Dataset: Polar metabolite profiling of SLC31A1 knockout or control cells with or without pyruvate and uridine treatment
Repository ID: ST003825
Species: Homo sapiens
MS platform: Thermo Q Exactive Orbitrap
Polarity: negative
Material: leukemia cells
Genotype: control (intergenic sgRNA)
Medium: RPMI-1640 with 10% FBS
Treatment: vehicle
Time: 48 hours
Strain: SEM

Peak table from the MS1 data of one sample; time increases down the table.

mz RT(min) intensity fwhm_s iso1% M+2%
78.959 12.29 7.2e4 55 - -
377.053 12.31 8.1e4 25 - -
378.049 12.31 2.8e5 29 - -
126.020 12.31 1.2e5 350 - -
141.019 12.34 2.0e5 48 - -
403.052 12.34 1.4e5 19 - -
153.019 12.34 8.8e4 108 - -
477.069 12.34 8.6e4 9 - -
362.994 12.34 8.3e4 5 - -
611.114 12.34 8.0e4 17 - -
431.048 12.37 1.7e5 20 - -
389.074 12.37 7.2e4 26 - -
383.048 12.39 2.4e5 33 19 -
249.025 12.39 2.1e5 12 14 -
533.079 12.39 1.3e5 43 - -
507.101 12.39 7.4e4 56 - -
509.079 12.42 8.1e4 15 - -
422.089 12.42 7.2e4 11 - -
371.026 12.44 1.8e5 17 - -
312.037 12.44 4.0e5 15 12 -
257.982 12.44 3.6e5 3 - -
362.993 12.44 8.0e4 3 - -
87.009 12.47 4.7e5 227 - -
391.053 12.47 1.3e5 45 - -
565.105 12.47 1.3e5 52 - -
339.047 12.47 1.2e5 15 - -
317.052 12.47 1.0e5 51 - -
487.094 12.47 8.1e4 11 - -
172.025 12.49 4.2e5 26 - -
427.054 12.49 3.8e5 24 14 -
451.074 12.49 3.3e5 43 - -
197.997 12.49 9.7e4 18 - -
216.015 12.52 1.2e6 25 8 -
426.058 12.52 1.1e5 23 - -
317.016 12.52 7.9e4 23 - -
261.025 12.57 4.5e5 31 - -
387.058 12.57 2.3e5 20 18 -
381.032 12.57 1.7e5 14 - -
135.057 12.57 1.6e5 357 - -
309.047 12.59 1.6e5 28 - -
115.076 12.60 1.0e5 350 - -
361.042 12.62 5.3e5 17 - -
515.090 12.62 2.5e5 37 - -
153.991 12.62 9.9e4 25 - -
353.037 12.65 2.8e5 15 - -
579.029 12.65 1.8e5 12 - -
567.123 12.65 9.8e4 17 - -
71.014 12.67 1.8e5 327 - -
185.009 12.67 1.4e5 26 - -
231.051 12.67 1.3e5 18 - -
477.069 12.69 7.8e4 19 - -
257.982 12.70 2.1e5 9 - -
369.009 12.70 1.4e5 14 19 -
275.013 12.70 1.3e5 9 - -
362.993 12.70 1.0e5 3 - -
187.966 12.73 4.1e5 15 - -
143.976 12.73 1.9e5 15 - -
285.026 12.73 1.8e5 17 7 -
162.894 12.73 8.1e4 43 - -
405.068 12.77 1.6e5 62 - -
581.101 12.77 8.1e4 67 - -
231.015 12.78 8.1e5 14 10 -
345.059 12.78 1.6e5 11 - -
166.999 12.78 7.4e4 22 - -
159.030 12.80 7.1e5 14 7 -
245.030 12.80 3.9e5 17 9 -
187.025 12.80 3.1e5 17 - -
493.063 12.80 1.1e5 31 - -
139.004 12.80 1.0e5 82 - -
477.090 12.80 9.1e4 19 - -
154.003 12.80 7.8e4 15 - -
169.014 12.83 6.9e5 17 7 -
303.036 12.85 3.1e5 30 14 -
349.042 12.85 2.4e5 40 - -
397.043 12.85 8.4e4 29 - -
185.112 12.85 8.2e4 341 - -
219.015 12.88 2.6e5 29 - -
537.104 12.90 1.7e5 26 - -
80.965 12.91 8.1e5 142 - -
73.029 12.91 1.6e5 22 - -
210.986 12.91 1.4e5 17 - -
297.047 12.91 8.5e4 20 - -
124.988 12.91 8.3e4 22 - -
215.997 12.91 7.3e4 17 - -
257.982 12.93 2.6e5 3 - -
157.014 12.93 2.3e5 22 - -
379.033 12.93 1.6e5 14 - -
379.016 12.93 1.1e5 10 - -
259.985 12.93 7.6e4 3 - -
391.032 12.93 7.3e4 42 - -
659.094 13.03 1.3e5 15 33 -
307.031 13.06 4.6e5 15 11 -
112.988 13.06 2.1e5 11 - -
365.037 13.06 1.6e5 17 12 -
370.956 13.08 1.3e5 22 - -
140.983 13.09 1.4e5 15 - -
72.993 13.09 1.1e5 29 - -
292.978 13.11 1.7e5 14 - -
367.053 13.14 2.3e5 26 16 -
293.052 13.14 1.2e5 25 19 -
257.982 13.16 2.3e5 3 - -
275.013 13.16 2.2e5 3 - -
362.994 13.16 1.7e5 3 - -
426.938 13.16 1.2e5 4 - -
343.031 13.18 1.0e5 24 - -
319.031 13.19 5.0e5 23 13 -
419.047 13.24 4.6e5 20 19 -
373.042 13.29 2.6e5 17 17 -
265.020 13.29 8.9e4 15 - -
467.069 13.29 7.7e4 76 - -
289.020 13.29 3.4e5 17 12 -
345.059 13.29 1.8e5 12 12 -
487.073 13.29 9.0e4 17 28 -
424.036 13.29 8.2e4 11 - -
635.095 13.29 7.7e4 10 27 -
232.925 13.29 7.3e4 9 - -
110.025 13.32 4.5e5 36 - -
216.052 13.32 2.8e5 12 - -
129.039 13.32 8.0e4 134 - -
364.027 13.34 1.2e5 13 - -
257.982 13.34 1.1e6 3 - -
275.013 13.34 1.0e6 3 - -
362.994 13.34 7.7e5 3 12 81
426.938 13.34 5.2e5 3 - -
159.528 13.34 2.6e5 12 - -
259.985 13.34 2.2e5 5 - -
245.016 13.34 2.1e5 5 - -
228.013 13.34 1.5e5 3 - -
663.117 13.34 1.3e5 9 26 18
276.987 13.34 9.4e4 5 - -
172.062 13.34 9.0e4 17 - -
284.041 13.34 7.4e4 12 11 -
260.993 13.34 7.4e4 5 - -
342.045 13.36 5.8e5 14 12 -
303.056 13.36 3.9e5 11 18 -
240.052 13.37 6.6e5 12 - -
479.068 13.37 2.1e5 85 - -
355.052 13.37 1.1e5 12 - -
286.021 13.37 7.7e4 12 - -
433.063 13.39 1.8e5 56 - -
437.058 13.39 1.8e5 20 18 -
197.010 13.39 2.7e5 29 - -
275.041 13.41 1.4e6 17 13 -
362.994 13.45 3.4e5 3 - -
275.013 13.45 3.3e5 3 - -
257.982 13.45 3.0e5 3 - -
331.031 13.47 3.7e5 54 - -
227.020 13.47 1.9e5 29 - -
273.025 13.49 2.1e5 16 - -
198.955 13.52 1.1e5 291 - -
259.010 13.60 2.0e5 15 13 -
445.063 13.60 9.1e4 31 24 -
362.994 13.63 1.3e5 6 21 -
285.025 13.65 2.1e5 17 10 -
393.031 13.65 1.0e5 17 - -
257.982 13.68 2.0e5 3 12 -
370.042 13.70 8.1e4 17 - -
306.986 13.75 1.3e6 8 15 7
275.013 13.75 1.2e6 6 12 1
364.991 13.75 8.3e5 6 15 -
426.938 13.75 5.8e5 3 15 13
259.985 13.75 2.1e5 8 - -
245.015 13.75 1.5e5 3 - -
276.987 13.75 8.7e4 6 - -
260.993 13.75 7.7e4 8 - -
271.010 13.78 1.7e5 17 - -
112.988 13.78 1.8e5 14 - -
105.019 13.81 8.0e5 80 - -
152.989 13.81 4.2e5 8 16 10
333.019 13.81 3.9e5 7 - -
100.986 13.81 3.7e5 6 - -
228.013 13.81 3.2e5 3 9 -
351.057 13.81 2.5e5 3 - -
122.968 13.81 2.0e5 8 - -
162.960 13.81 1.9e5 9 - -
146.018 13.81 1.6e5 19 - -
229.987 13.81 1.5e5 5 - -
146.046 13.81 1.4e5 9 - -
350.975 13.81 1.4e5 3 - -
242.028 13.81 1.3e5 6 - -
166.958 13.81 1.1e5 6 - -
228.932 13.81 1.1e5 6 - -
188.939 13.81 9.8e4 8 - -
80.012 13.81 8.6e4 9 - -
311.062 13.81 8.5e4 6 - -
394.939 13.81 7.6e4 7 - -
359.063 13.83 1.1e5 26 19 -
112.988 13.88 1.9e5 26 - -
275.041 13.91 7.9e5 12 11 -
169.014 13.91 1.8e5 15 - -
541.068 13.91 1.4e5 15 20 -
197.009 13.91 9.6e4 8 - -
275.014 13.96 5.6e5 3 - -
257.982 13.96 5.5e5 3 - -
362.994 13.96 5.1e5 3 16 68
426.938 13.96 2.3e5 3 - -
333.019 13.96 1.4e5 3 - -
228.013 13.96 1.1e5 3 - -
259.985 13.96 1.0e5 3 - -
245.015 13.96 9.7e4 3 - -
